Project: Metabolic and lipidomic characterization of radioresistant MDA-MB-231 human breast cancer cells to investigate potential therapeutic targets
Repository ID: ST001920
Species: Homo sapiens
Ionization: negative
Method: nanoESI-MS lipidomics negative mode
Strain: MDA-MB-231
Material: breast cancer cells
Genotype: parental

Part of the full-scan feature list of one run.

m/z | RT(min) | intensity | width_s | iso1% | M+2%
563.1 | 0.14 | 1.6e4 | 4 | - | -
536.7 | 0.14 | 8.8e3 | 2 | - | -
586.7 | 0.14 | 7.1e3 | 2 | - | -
564.7 | 0.14 | 7.8e3 | 1 | - | -
863.7 | 0.14 | 5.7e3 | 11 | - | -
587.1 | 0.14 | 7.9e3 | 1 | - | -
562.1 | 0.15 | 7.3e3 | 6 | - | -
585.2 | 0.15 | 1.2e4 | 3 | - | -
788.4 | 0.15 | 8.9e3 | 3 | 56 | -
785.4 | 0.15 | 7.6e3 | 2 | - | -
610.5 | 0.15 | 5.6e3 | 7 | - | -
584.1 | 0.15 | 7.6e3 | 8 | - | -
535.0 | 0.16 | 9.7e3 | 5 | - | -
585.8 | 0.16 | 6.0e3 | 2 | - | -
885.6 | 0.16 | 7.9e3 | 5 | - | -
608.5 | 0.16 | 6.1e3 | 16 | - | -
616.2 | 0.16 | 6.0e3 | 4 | - | -
609.1 | 0.16 | 5.3e3 | 1 | - | -
565.1 | 0.16 | 1.1e4 | 7 | - | -
539.1 | 0.16 | 5.4e3 | 6 | - | -
612.0 | 0.16 | 5.3e3 | 13 | - | -
584.9 | 0.17 | 1.2e4 | 1 | - | -
786.2 | 0.17 | 9.5e3 | 4 | - | -
788.5 | 0.17 | 8.1e3 | 3 | - | -
509.1 | 0.17 | 5.7e3 | 6 | - | -
564.7 | 0.17 | 7.4e3 | 1 | - | -
564.5 | 0.17 | 8.6e3 | 3 | - | -
760.1 | 0.17 | 7.2e3 | 6 | - | -
562.1 | 0.17 | 6.7e3 | 3 | - | -
562.4 | 0.17 | 8.3e3 | 2 | - | -
587.3 | 0.17 | 6.8e3 | 1 | - | -
536.2 | 0.17 | 5.4e3 | 1 | - | -
787.3 | 0.18 | 6.1e3 | 10 | - | -
536.5 | 0.18 | 6.6e3 | 3 | - | -
558.8 | 0.18 | 6.2e3 | 6 | 54 | -
611.1 | 0.18 | 6.1e3 | 10 | - | -
594.5 | 0.18 | 8.0e3 | 1 | - | -
610.6 | 0.18 | 6.5e3 | 5 | - | -
566.2 | 0.19 | 7.0e3 | 10 | - | -
747.6 | 0.19 | 6.3e3 | 7 | - | -
887.6 | 0.19 | 5.9e3 | 4 | - | -
584.9 | 0.19 | 1.2e4 | 5 | - | -
785.8 | 0.19 | 8.1e3 | 2 | - | -
563.0 | 0.20 | 1.7e4 | 5 | - | -
564.2 | 0.20 | 1.1e4 | 7 | - | -
760.4 | 0.20 | 6.9e3 | 9 | - | -
535.2 | 0.20 | 9.3e3 | 5 | - | -
535.9 | 0.21 | 5.8e3 | 5 | - | -
582.9 | 0.21 | 5.6e3 | 2 | - | -
609.0 | 0.21 | 6.1e3 | 3 | - | -
586.9 | 0.22 | 8.6e3 | 4 | 58 | -
785.7 | 0.23 | 9.4e3 | 3 | - | -
565.8 | 0.23 | 5.8e3 | 1 | - | -
610.6 | 0.23 | 5.8e3 | 4 | 52 | -
535.1 | 0.23 | 9.7e3 | 4 | - | -
565.2 | 0.23 | 1.1e4 | 3 | 45 | -
584.3 | 0.23 | 1.0e4 | 4 | - | -
885.6 | 0.23 | 7.8e3 | 4 | - | -
559.1 | 0.23 | 6.3e3 | 9 | - | -
564.9 | 0.24 | 9.8e3 | 1 | - | -
885.6 | 0.24 | 7.7e3 | 2 | 67 | -
586.1 | 0.24 | 6.9e3 | 16 | - | -
563.1 | 0.25 | 1.7e4 | 6 | - | -
537.1 | 0.25 | 1.3e4 | 7 | - | -
887.7 | 0.25 | 6.0e3 | 5 | 50 | -
563.8 | 0.25 | 9.4e3 | 9 | - | -
558.9 | 0.25 | 7.1e3 | 10 | - | -
747.6 | 0.25 | 5.6e3 | 7 | - | -
594.2 | 0.25 | 9.8e3 | 8 | 48 | -
786.1 | 0.26 | 1.0e4 | 7 | 63 | -
788.2 | 0.26 | 7.8e3 | 5 | - | -
562.2 | 0.26 | 7.3e3 | 7 | - | -
760.2 | 0.26 | 6.6e3 | 13 | - | -
536.0 | 0.26 | 5.7e3 | 11 | - | -
565.0 | 0.26 | 1.0e4 | 4 | 53 | -
785.6 | 0.26 | 9.6e3 | 5 | 61 | -
885.6 | 0.26 | 9.1e3 | 7 | - | -
586.9 | 0.26 | 8.5e3 | 14 | - | -
536.4 | 0.26 | 6.5e3 | 5 | - | -
608.9 | 0.26 | 6.2e3 | 16 | - | -
608.7 | 0.26 | 5.4e3 | 3 | - | -
585.0 | 0.27 | 1.2e4 | 9 | - | -
788.7 | 0.27 | 7.8e3 | 2 | 68 | -
562.5 | 0.27 | 1.0e4 | 1 | - | -
610.1 | 0.27 | 6.3e3 | 6 | - | -
594.2 | 0.27 | 9.0e3 | 5 | 50 | -
536.7 | 0.27 | 8.3e3 | 1 | - | -
760.5 | 0.27 | 6.5e3 | 3 | - | -
587.0 | 0.27 | 7.7e3 | 1 | 53 | -
562.0 | 0.28 | 6.1e3 | 4 | - | -
535.1 | 0.28 | 1.0e4 | 8 | - | -
786.9 | 0.28 | 7.2e3 | 1 | - | -
759.8 | 0.28 | 5.6e3 | 6 | - | -
788.5 | 0.28 | 8.5e3 | 6 | 49 | -
585.8 | 0.29 | 5.6e3 | 2 | - | -
586.7 | 0.29 | 8.0e3 | 24 | - | -
887.6 | 0.30 | 6.0e3 | 6 | 72 | -
616.0 | 0.30 | 5.3e3 | 12 | - | -
564.2 | 0.30 | 1.1e4 | 8 | - | -
885.7 | 0.30 | 7.4e3 | 2 | - | -
578.3 | 0.30 | 5.4e3 | 2 | - | -
562.2 | 0.31 | 7.2e3 | 2 | - | -
558.8 | 0.31 | 5.4e3 | 1 | - | -
611.1 | 0.31 | 5.3e3 | 13 | - | -
887.8 | 0.31 | 5.3e3 | 1 | - | -
536.6 | 0.31 | 8.2e3 | 3 | - | -
587.2 | 0.31 | 6.9e3 | 1 | - | -
788.1 | 0.31 | 6.4e3 | 2 | - | -
559.2 | 0.31 | 5.4e3 | 2 | - | -
609.2 | 0.31 | 5.5e3 | 3 | - | -
584.1 | 0.32 | 7.5e3 | 6 | - | -
584.4 | 0.32 | 9.5e3 | 6 | - | -
535.4 | 0.32 | 8.8e3 | 1 | - | -
563.1 | 0.32 | 1.7e4 | 7 | - | -
509.2 | 0.32 | 5.6e3 | 7 | - | -
562.3 | 0.33 | 6.1e3 | 2 | - | -
786.2 | 0.33 | 9.5e3 | 10 | - | -
788.3 | 0.33 | 8.7e3 | 2 | - | -
565.8 | 0.33 | 5.8e3 | 1 | - | -
587.3 | 0.33 | 7.5e3 | 1 | - | -
560.6 | 0.34 | 5.4e3 | 3 | - | -
565.3 | 0.34 | 1.0e4 | 3 | - | -
561.2 | 0.34 | 7.6e3 | 6 | - | -
585.0 | 0.34 | 1.3e4 | 9 | - | -
564.5 | 0.34 | 9.1e3 | 5 | - | -
564.0 | 0.35 | 9.8e3 | 3 | - | -
585.2 | 0.35 | 1.1e4 | 2 | - | -
610.3 | 0.35 | 5.4e3 | 15 | - | -
561.8 | 0.36 | 6.6e3 | 9 | - | -
578.1 | 0.36 | 5.5e3 | 13 | - | -
561.0 | 0.36 | 7.2e3 | 5 | - | -
887.6 | 0.37 | 6.1e3 | 6 | - | -
537.1 | 0.37 | 1.2e4 | 9 | - | -
786.0 | 0.37 | 1.1e4 | 5 | - | -
885.6 | 0.37 | 8.0e3 | 3 | 53 | -
788.4 | 0.37 | 7.9e3 | 7 | - | -
760.2 | 0.37 | 7.4e3 | 8 | - | -
539.1 | 0.37 | 5.7e3 | 13 | - | -
559.0 | 0.38 | 7.0e3 | 5 | - | -
560.6 | 0.38 | 5.5e3 | 3 | - | -
584.3 | 0.38 | 1.1e4 | 4 | - | -
564.8 | 0.38 | 8.5e3 | 3 | - | -
562.1 | 0.38 | 6.9e3 | 8 | - | -
561.2 | 0.38 | 7.9e3 | 4 | - | -
564.1 | 0.38 | 1.1e4 | 13 | - | -
566.2 | 0.38 | 7.1e3 | 5 | - | -
863.7 | 0.39 | 5.3e3 | 5 | - | -
611.0 | 0.39 | 6.0e3 | 13 | - | -
509.1 | 0.39 | 6.0e3 | 5 | 51 | -
565.0 | 0.39 | 1.1e4 | 7 | - | -
536.2 | 0.39 | 6.2e3 | 8 | - | -
788.4 | 0.39 | 8.1e3 | 3 | - | -
885.6 | 0.40 | 9.1e3 | 6 | 50 | -
585.7 | 0.40 | 5.8e3 | 3 | - | -
747.6 | 0.40 | 5.7e3 | 3 | - | -
561.5 | 0.40 | 5.9e3 | 2 | - | -
583.3 | 0.40 | 5.6e3 | 16 | - | -
535.2 | 0.40 | 9.8e3 | 3 | - | -
786.6 | 0.41 | 9.1e3 | 9 | - | -
565.1 | 0.41 | 1.1e4 | 5 | - | -
536.4 | 0.42 | 6.7e3 | 8 | - | -
559.0 | 0.42 | 5.8e3 | 10 | - | -
585.8 | 0.42 | 6.8e3 | 7 | - | -
887.6 | 0.42 | 5.5e3 | 2 | - | -
585.0 | 0.43 | 1.2e4 | 7 | - | -
564.5 | 0.43 | 8.6e3 | 3 | - | -
586.6 | 0.43 | 7.4e3 | 7 | - | -
534.8 | 0.43 | 7.6e3 | 2 | - | -
558.8 | 0.43 | 5.9e3 | 3 | - | -
562.3 | 0.43 | 7.0e3 | 2 | - | -
565.9 | 0.43 | 5.4e3 | 3 | - | -
785.4 | 0.44 | 5.7e3 | 2 | - | -
786.3 | 0.44 | 9.8e3 | 9 | - | -
594.2 | 0.44 | 9.3e3 | 8 | 50 | -
537.2 | 0.44 | 1.2e4 | 3 | - | -
584.2 | 0.45 | 7.8e3 | 17 | - | -
583.2 | 0.45 | 5.7e3 | 12 | - | -
760.1 | 0.45 | 6.5e3 | 5 | - | -
561.4 | 0.45 | 6.0e3 | 2 | - | -
887.6 | 0.45 | 5.7e3 | 3 | - | -
578.1 | 0.45 | 5.4e3 | 7 | - | -
785.7 | 0.45 | 7.9e3 | 2 | - | -
562.1 | 0.45 | 6.9e3 | 4 | - | -
788.1 | 0.45 | 6.7e3 | 4 | - | -
608.4 | 0.45 | 5.7e3 | 7 | - | -
563.9 | 0.46 | 8.0e3 | 2 | - | -
537.1 | 0.46 | 1.2e4 | 5 | - | -
611.2 | 0.46 | 5.5e3 | 3 | - | -
535.1 | 0.46 | 1.0e4 | 7 | - | -
561.0 | 0.46 | 7.3e3 | 5 | - | -
788.7 | 0.46 | 7.0e3 | 1 | - | -
747.6 | 0.46 | 5.4e3 | 3 | - | -
566.2 | 0.46 | 7.4e3 | 5 | - | -
568.2 | 0.46 | 5.6e3 | 6 | - | -
560.7 | 0.47 | 6.8e3 | 2 | - | -
561.3 | 0.47 | 7.1e3 | 3 | - | -
587.3 | 0.47 | 6.1e3 | 2 | - | -
539.1 | 0.48 | 5.9e3 | 7 | - | -
787.2 | 0.48 | 7.7e3 | 16 | - | -
586.9 | 0.48 | 8.4e3 | 14 | - | -
586.0 | 0.48 | 6.3e3 | 3 | - | -
610.3 | 0.48 | 5.9e3 | 19 | - | -
563.8 | 0.49 | 8.0e3 | 1 | - | -
566.2 | 0.49 | 7.0e3 | 8 | - | -
785.5 | 0.49 | 6.8e3 | 2 | - | -
608.7 | 0.49 | 5.8e3 | 7 | - | -
608.8 | 0.49 | 6.8e3 | 23 | - | -
559.3 | 0.50 | 5.6e3 | 3 | - | -
565.8 | 0.50 | 6.0e3 | 6 | - | -
887.7 | 0.50 | 5.8e3 | 3 | 67 | -
786.2 | 0.50 | 9.7e3 | 5 | - | -
594.3 | 0.51 | 9.2e3 | 1 | 45 | -
586.2 | 0.51 | 7.0e3 | 19 | - | -
535.1 | 0.51 | 9.8e3 | 9 | - | -
564.7 | 0.51 | 8.5e3 | 2 | - | -
561.9 | 0.51 | 5.8e3 | 3 | - | -
787.6 | 0.51 | 5.4e3 | 8 | - | -
562.2 | 0.52 | 9.2e3 | 6 | - | -
560.9 | 0.52 | 8.1e3 | 7 | - | -
536.6 | 0.52 | 6.9e3 | 2 | - | -
887.6 | 0.52 | 5.9e3 | 1 | - | -
586.4 | 0.52 | 5.5e3 | 2 | - | -
562.1 | 0.53 | 7.7e3 | 9 | - | -
788.0 | 0.53 | 6.1e3 | 2 | - | -
760.4 | 0.53 | 8.0e3 | 13 | - | -
558.6 | 0.53 | 5.8e3 | 9 | - | -
534.7 | 0.53 | 5.4e3 | 1 | - | -
788.6 | 0.53 | 7.7e3 | 2 | 60 | -
585.1 | 0.54 | 1.3e4 | 8 | - | -
885.6 | 0.54 | 9.5e3 | 9 | - | -
785.8 | 0.54 | 9.2e3 | 6 | - | -
539.1 | 0.54 | 5.3e3 | 7 | - | -
563.4 | 0.54 | 1.4e4 | 1 | - | -
785.3 | 0.54 | 6.7e3 | 3 | - | -
887.6 | 0.54 | 6.6e3 | 3 | - | -
786.1 | 0.54 | 1.1e4 | 8 | 69 | -
788.7 | 0.54 | 7.5e3 | 1 | 74 | -
594.4 | 0.54 | 7.7e3 | 1 | - | -
559.1 | 0.54 | 6.6e3 | 7 | - | -
536.1 | 0.54 | 5.8e3 | 9 | - | -
536.3 | 0.54 | 5.4e3 | 1 | - | -
885.8 | 0.55 | 7.6e3 | 1 | - | -
585.8 | 0.55 | 7.0e3 | 9 | - | -
760.4 | 0.55 | 8.7e3 | 10 | - | -
610.3 | 0.55 | 6.2e3 | 11 | - | -
584.4 | 0.56 | 8.1e3 | 1 | - | -
760.0 | 0.56 | 7.0e3 | 3 | - | -
863.7 | 0.56 | 5.6e3 | 9 | - | -
564.7 | 0.56 | 8.2e3 | 2 | - | -
785.5 | 0.56 | 7.4e3 | 2 | - | -
788.0 | 0.56 | 6.6e3 | 2 | - | -
747.6 | 0.56 | 5.4e3 | 3 | - | -
537.1 | 0.57 | 1.2e4 | 4 | - | -
566.1 | 0.57 | 6.6e3 | 9 | - | -
578.2 | 0.57 | 6.2e3 | 10 | 38 | -
887.6 | 0.57 | 5.8e3 | 3 | - | -
610.9 | 0.57 | 5.4e3 | 15 | 62 | -
537.1 | 0.57 | 1.1e4 | 6 | - | -
539.1 | 0.57 | 5.5e3 | 5 | - | -
788.4 | 0.58 | 9.1e3 | 14 | 46 | -
561.1 | 0.58 | 7.4e3 | 8 | - | -
585.0 | 0.58 | 1.2e4 | 3 | - | -
564.7 | 0.59 | 6.7e3 | 1 | - | -
563.1 | 0.59 | 1.7e4 | 12 | 53 | -
788.4 | 0.59 | 1.0e4 | 10 | - | -
509.1 | 0.59 | 6.1e3 | 10 | - | -
885.6 | 0.59 | 7.3e3 | 6 | 57 | -
587.2 | 0.59 | 6.8e3 | 2 | - | -
760.6 | 0.59 | 6.8e3 | 5 | - | -
595.2 | 0.59 | 5.8e3 | 6 | - | -
609.5 | 0.59 | 5.3e3 | 8 | - | -
558.8 | 0.59 | 6.3e3 | 6 | - | -
886.6 | 0.59 | 5.6e3 | 5 | - | -
563.1 | 0.60 | 1.6e4 | 9 | - | -
559.2 | 0.60 | 5.9e3 | 4 | - | -
594.4 | 0.60 | 7.9e3 | 3 | - | -
609.0 | 0.60 | 5.7e3 | 1 | - | -
786.1 | 0.60 | 1.1e4 | 13 | 50 | -
748.7 | 0.60 | 5.4e3 | 4 | - | -
584.8 | 0.61 | 1.2e4 | 7 | - | -
564.1 | 0.61 | 1.1e4 | 6 | - | -
565.1 | 0.61 | 1.0e4 | 5 | - | -
608.0 | 0.61 | 5.6e3 | 3 | - | -
587.0 | 0.62 | 7.4e3 | 7 | - | -
887.6 | 0.62 | 5.6e3 | 5 | - | -
785.5 | 0.62 | 6.6e3 | 2 | - | -
535.2 | 0.62 | 1.0e4 | 8 | - | -
565.0 | 0.62 | 9.6e3 | 2 | - | -
885.7 | 0.62 | 6.9e3 | 2 | - | -
747.6 | 0.62 | 6.5e3 | 6 | - | -
568.2 | 0.62 | 5.5e3 | 7 | 36 | -
785.6 | 0.63 | 7.8e3 | 3 | - | -
536.3 | 0.63 | 6.5e3 | 9 | - | -
538.5 | 0.63 | 5.5e3 | 4 | - | -
562.5 | 0.63 | 1.2e4 | 2 | - | -
587.3 | 0.63 | 6.6e3 | 1 | - | -
760.1 | 0.64 | 7.5e3 | 5 | - | -
760.5 | 0.64 | 6.8e3 | 3 | - | -
586.8 | 0.64 | 7.9e3 | 7 | - | -
564.7 | 0.64 | 6.9e3 | 1 | - | -
611.0 | 0.64 | 5.7e3 | 4 | - | -
537.0 | 0.65 | 1.1e4 | 6 | 48 | -
587.0 | 0.66 | 6.8e3 | 1 | - | -
885.9 | 0.66 | 5.3e3 | 1 | - | -
562.1 | 0.66 | 6.7e3 | 11 | - | -
561.4 | 0.66 | 6.6e3 | 5 | - | -
535.1 | 0.66 | 9.6e3 | 5 | - | -
608.9 | 0.66 | 5.9e3 | 8 | - | -
759.7 | 0.67 | 5.8e3 | 2 | - | -
885.6 | 0.67 | 7.1e3 | 1 | - | -
596.2 | 0.67 | 5.7e3 | 9 | - | -
594.2 | 0.67 | 1.0e4 | 14 | - | -
785.9 | 0.67 | 1.0e4 | 7 | - | -
539.2 | 0.67 | 6.6e3 | 12 | - | -
563.8 | 0.68 | 8.2e3 | 2 | - | -
887.6 | 0.68 | 6.5e3 | 12 | 42 | -
564.0 | 0.68 | 1.0e4 | 9 | - | -
534.6 | 0.68 | 7.1e3 | 1 | - | -
583.1 | 0.68 | 5.4e3 | 18 | - | -
585.0 | 0.68 | 1.3e4 | 11 | - | -
562.4 | 0.68 | 8.0e3 | 4 | - | -
558.9 | 0.68 | 6.5e3 | 8 | - | -
760.1 | 0.69 | 6.9e3 | 2 | - | -
787.1 | 0.69 | 6.6e3 | 14 | - | -
586.5 | 0.69 | 6.2e3 | 2 | - | -
584.1 | 0.69 | 6.1e3 | 2 | - | -
885.6 | 0.69 | 8.6e3 | 3 | 54 | -
561.4 | 0.70 | 6.5e3 | 2 | - | -
608.8 | 0.70 | 6.4e3 | 15 | - | -
789.4 | 0.70 | 5.5e3 | 9 | - | -
564.9 | 0.70 | 1.0e4 | 11 | - | -
566.1 | 0.70 | 7.2e3 | 8 | - | -
561.0 | 0.70 | 6.6e3 | 6 | - | -
760.1 | 0.71 | 7.1e3 | 4 | - | -
594.2 | 0.71 | 9.9e3 | 11 | - | -
563.4 | 0.71 | 1.4e4 | 2 | - | -
509.1 | 0.71 | 5.3e3 | 9 | - | -
559.0 | 0.71 | 5.9e3 | 6 | - | -
585.6 | 0.72 | 8.8e3 | 5 | - | -
747.7 | 0.72 | 5.4e3 | 5 | 74 | -
562.5 | 0.72 | 1.2e4 | 2 | - | -
788.7 | 0.72 | 6.8e3 | 1 | - | -
594.3 | 0.73 | 8.1e3 | 2 | - | -
610.5 | 0.73 | 6.6e3 | 14 | - | -
536.5 | 0.73 | 8.5e3 | 3 | - | -
535.1 | 0.74 | 9.4e3 | 5 | - | -
565.4 | 0.74 | 8.8e3 | 1 | - | -
885.6 | 0.74 | 7.3e3 | 5 | - | -
835.6 | 0.74 | 5.4e3 | 8 | - | -
564.4 | 0.74 | 9.3e3 | 1 | - | -
787.8 | 0.74 | 5.3e3 | 5 | - | -
788.6 | 0.75 | 8.4e3 | 3 | - | -
786.1 | 0.75 | 9.8e3 | 9 | - | -
760.3 | 0.75 | 6.4e3 | 6 | - | -
578.1 | 0.75 | 5.3e3 | 7 | 50 | -
564.2 | 0.75 | 1.1e4 | 17 | - | -
564.7 | 0.75 | 1.0e4 | 14 | - | -
566.3 | 0.76 | 7.2e3 | 10 | - | -
584.0 | 0.76 | 6.4e3 | 4 | - | -
583.1 | 0.76 | 5.3e3 | 8 | - | -
786.8 | 0.77 | 6.5e3 | 3 | - | -
760.4 | 0.77 | 7.6e3 | 11 | - | -
562.4 | 0.77 | 6.5e3 | 2 | - | -
585.2 | 0.77 | 1.2e4 | 5 | - | -
785.9 | 0.77 | 9.4e3 | 3 | - | -
610.8 | 0.77 | 6.4e3 | 8 | - | -
536.8 | 0.78 | 9.9e3 | 1 | - | -
887.7 | 0.78 | 5.8e3 | 4 | - | -
587.0 | 0.78 | 7.2e3 | 8 | - | -
566.2 | 0.79 | 6.9e3 | 3 | - | -
788.5 | 0.79 | 9.4e3 | 11 | - | -
785.6 | 0.79 | 6.9e3 | 2 | - | -
610.0 | 0.79 | 5.5e3 | 6 | - | -
585.0 | 0.79 | 1.2e4 | 2 | - | -
564.9 | 0.79 | 1.1e4 | 2 | - | -
563.1 | 0.79 | 1.7e4 | 9 | - | -
536.2 | 0.79 | 6.0e3 | 9 | - | -
509.1 | 0.79 | 5.4e3 | 9 | 53 | -
562.5 | 0.80 | 1.2e4 | 2 | - | -
561.2 | 0.80 | 6.9e3 | 9 | - | -
535.1 | 0.80 | 1.0e4 | 6 | - | -
584.0 | 0.80 | 6.1e3 | 5 | - | -
586.6 | 0.80 | 7.0e3 | 4 | - | -
560.9 | 0.81 | 6.3e3 | 4 | - | -
587.2 | 0.81 | 6.1e3 | 1 | - | -
584.2 | 0.81 | 6.0e3 | 1 | - | -
786.9 | 0.82 | 8.4e3 | 11 | - | -
586.1 | 0.82 | 7.1e3 | 11 | - | -
747.7 | 0.82 | 5.3e3 | 2 | - | -
559.0 | 0.82 | 6.4e3 | 8 | - | -
610.5 | 0.82 | 5.6e3 | 8 | - | -
587.0 | 0.83 | 8.7e3 | 13 | - | -
537.1 | 0.83 | 1.3e4 | 19 | - | -
536.6 | 0.83 | 8.6e3 | 4 | - | -
584.6 | 0.83 | 1.3e4 | 11 | - | -
535.8 | 0.83 | 5.7e3 | 2 | - | -
563.8 | 0.83 | 9.0e3 | 1 | - | -
586.0 | 0.83 | 6.4e3 | 10 | - | -
786.3 | 0.84 | 8.8e3 | 2 | - | -
611.0 | 0.84 | 5.8e3 | 16 | - | -
